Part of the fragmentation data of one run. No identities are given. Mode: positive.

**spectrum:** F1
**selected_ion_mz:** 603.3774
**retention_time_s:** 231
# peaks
603.378 [217]
585.348 [200]
567.337 [136]
347.208 [60]
303.181 [101]
259.155 [131]
216.133 [116]
215.129 [1000]
197.119 [76]
133.087 [66]

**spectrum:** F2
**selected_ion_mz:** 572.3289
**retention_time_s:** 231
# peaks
572.325 [463]
265.167 [207]
221.142 [277]
215.127 [396]
199.127 [260]
177.113 [938]
133.087 [1000]
124.083 [312]
89.060 [997]
87.045 [198]

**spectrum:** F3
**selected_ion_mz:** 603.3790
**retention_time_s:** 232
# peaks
603.377 [216]
585.348 [189]
567.336 [154]
347.210 [67]
303.179 [153]
259.155 [196]
216.131 [91]
215.129 [1000]
133.086 [80]
89.061 [109]

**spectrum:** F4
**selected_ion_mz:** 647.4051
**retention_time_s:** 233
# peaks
647.404 [382]
630.375 [71]
629.375 [235]
611.364 [166]
303.181 [148]
259.157 [148]
216.132 [107]
215.129 [1000]
133.087 [125]
89.060 [129]

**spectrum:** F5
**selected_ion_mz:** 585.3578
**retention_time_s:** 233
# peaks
567.337 [242]
243.155 [155]
221.142 [278]
215.129 [1000]
199.127 [230]
177.112 [716]
155.101 [220]
133.088 [990]
89.061 [777]
87.045 [235]

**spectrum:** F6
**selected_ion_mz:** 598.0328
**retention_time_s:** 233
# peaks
265.170 [147]
259.156 [186]
232.125 [86]
215.129 [1000]
199.127 [106]
188.105 [108]
177.114 [430]
133.087 [669]
124.081 [256]
89.061 [618]

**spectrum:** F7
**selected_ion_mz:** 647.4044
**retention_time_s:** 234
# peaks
647.404 [262]
630.382 [59]
629.375 [150]
611.362 [86]
303.182 [117]
259.155 [169]
216.131 [114]
215.129 [1000]
133.087 [83]
89.061 [93]

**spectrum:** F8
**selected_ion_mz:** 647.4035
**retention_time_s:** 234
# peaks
647.405 [345]
629.373 [138]
611.366 [133]
347.210 [87]
303.181 [182]
259.156 [151]
216.132 [147]
215.129 [1000]
133.086 [89]
89.061 [71]

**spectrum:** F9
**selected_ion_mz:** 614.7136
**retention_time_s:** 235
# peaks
243.156 [222]
232.132 [345]
221.140 [456]
215.130 [615]
199.128 [290]
177.115 [831]
168.112 [232]
166.089 [484]
133.086 [1000]
89.061 [821]

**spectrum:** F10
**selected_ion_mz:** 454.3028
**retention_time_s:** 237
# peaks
420.268 [83]
419.263 [147]
375.235 [61]
331.205 [82]
254.144 [60]
200.137 [80]
199.135 [1000]
191.026 [66]
107.089 [82]
80.055 [74]

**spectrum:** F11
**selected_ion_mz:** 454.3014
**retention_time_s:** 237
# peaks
454.299 [167]
452.315 [89]
452.210 [63]
419.267 [175]
331.212 [70]
287.188 [46]
200.131 [75]
199.133 [1000]
199.107 [67]
89.060 [57]

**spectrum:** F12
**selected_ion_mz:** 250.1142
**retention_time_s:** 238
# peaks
250.114 [1000]
210.064 [85]
183.053 [231]
182.117 [74]
182.049 [941]
164.016 [74]
148.040 [92]
134.048 [114]
134.021 [72]
121.102 [87]

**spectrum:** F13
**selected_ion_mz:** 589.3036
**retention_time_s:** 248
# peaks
589.305 [702]
587.385 [159]
586.380 [520]
466.233 [331]
465.223 [472]
464.218 [572]
348.208 [134]
346.194 [386]
200.138 [132]
199.134 [1000]

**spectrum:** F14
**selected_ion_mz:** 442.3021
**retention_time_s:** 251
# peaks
442.303 [256]
440.332 [38]
426.284 [100]
425.279 [377]
177.111 [36]
144.107 [102]
143.108 [1000]
142.939 [30]
133.085 [43]
89.063 [34]

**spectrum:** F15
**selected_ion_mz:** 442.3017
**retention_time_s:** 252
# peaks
442.306 [149]
440.244 [44]
426.276 [64]
425.278 [213]
398.299 [37]
295.155 [38]
231.131 [40]
185.138 [39]
144.113 [145]
143.108 [1000]

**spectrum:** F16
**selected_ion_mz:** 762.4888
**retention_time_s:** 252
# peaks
762.483 [528]
239.039 [62]
229.150 [141]
221.142 [88]
200.137 [307]
199.132 [1000]
177.112 [67]
151.098 [68]
133.088 [126]
89.058 [82]

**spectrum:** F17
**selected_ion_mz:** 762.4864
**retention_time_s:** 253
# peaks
762.483 [618]
727.437 [81]
200.139 [190]
199.134 [1000]
177.097 [76]
173.117 [66]
166.089 [84]
133.103 [68]
133.085 [111]
89.060 [96]

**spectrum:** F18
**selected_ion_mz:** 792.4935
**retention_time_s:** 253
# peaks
792.500 [1000]
445.160 [128]
397.273 [116]
317.192 [119]
317.104 [134]
243.164 [116]
235.101 [128]
229.143 [920]
125.066 [142]
89.062 [210]

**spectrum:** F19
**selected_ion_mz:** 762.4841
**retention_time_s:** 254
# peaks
762.484 [1000]
760.460 [103]
727.450 [119]
613.375 [71]
477.220 [84]
200.138 [256]
199.134 [835]
177.117 [80]
133.084 [184]
89.059 [156]

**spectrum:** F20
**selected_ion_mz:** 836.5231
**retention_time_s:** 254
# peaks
836.518 [1000]
361.221 [166]
273.174 [155]
230.146 [189]
229.145 [862]
223.132 [177]
177.114 [169]
134.080 [166]
131.074 [130]
124.075 [155]

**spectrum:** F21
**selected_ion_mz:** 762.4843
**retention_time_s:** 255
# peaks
762.481 [1000]
760.461 [63]
727.451 [67]
485.303 [53]
199.135 [717]
191.075 [52]
177.113 [70]
133.087 [139]
89.060 [78]
87.046 [82]

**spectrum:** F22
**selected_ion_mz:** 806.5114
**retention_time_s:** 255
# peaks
806.511 [623]
497.034 [77]
486.322 [94]
344.129 [79]
273.172 [117]
212.086 [77]
199.134 [1000]
177.113 [92]
133.085 [259]
89.062 [166]

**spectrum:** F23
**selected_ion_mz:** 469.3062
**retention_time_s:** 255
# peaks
469.304 [188]
467.267 [132]
467.229 [156]
466.273 [156]
454.340 [156]
393.215 [132]
144.116 [198]
143.110 [1000]
135.120 [191]
121.101 [163]

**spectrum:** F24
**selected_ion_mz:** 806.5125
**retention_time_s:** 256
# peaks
806.505 [376]
804.501 [126]
771.464 [62]
372.182 [67]
200.133 [170]
199.135 [1000]
177.114 [100]
129.074 [57]
89.060 [135]
87.048 [89]

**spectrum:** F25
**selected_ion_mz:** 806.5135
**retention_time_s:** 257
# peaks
806.522 [351]
804.457 [113]
772.463 [115]
707.463 [96]
357.219 [96]
328.029 [107]
252.154 [96]
199.134 [1000]
155.073 [109]
133.086 [131]

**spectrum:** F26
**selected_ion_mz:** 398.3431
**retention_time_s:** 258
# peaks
398.344 [1000]
396.325 [169]
378.009 [20]
353.063 [16]
309.194 [15]
253.191 [18]
201.968 [13]
147.116 [13]
138.137 [15]
132.105 [13]

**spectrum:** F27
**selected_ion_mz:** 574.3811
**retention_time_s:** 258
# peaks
574.383 [796]
558.358 [83]
557.351 [347]
451.246 [23]
275.187 [33]
177.111 [74]
144.111 [54]
143.108 [1000]
133.087 [123]
89.060 [49]

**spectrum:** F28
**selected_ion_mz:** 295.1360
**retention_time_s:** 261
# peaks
295.138 [1000]
235.131 [102]
187.076 [81]
173.060 [68]
149.060 [625]
148.080 [73]
147.080 [297]
145.066 [69]
121.066 [955]
107.050 [230]

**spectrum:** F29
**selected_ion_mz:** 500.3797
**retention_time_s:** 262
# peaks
500.385 [612]
498.266 [187]
484.354 [429]
483.352 [972]
379.182 [190]
233.175 [803]
199.132 [567]
175.134 [612]
117.092 [1000]
115.082 [249]

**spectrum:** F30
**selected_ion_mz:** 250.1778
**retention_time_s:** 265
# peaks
250.180 [1000]
238.063 [62]
231.181 [55]
215.102 [102]
213.096 [85]
200.068 [85]
194.104 [55]
181.858 [70]
129.068 [77]
81.071 [75]

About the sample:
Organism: Homo sapiens
Mass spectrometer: maXis
Study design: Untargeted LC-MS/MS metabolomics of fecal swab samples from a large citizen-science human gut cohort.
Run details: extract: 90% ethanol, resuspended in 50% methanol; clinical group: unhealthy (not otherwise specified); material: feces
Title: AmericanGut3K dataset
Repository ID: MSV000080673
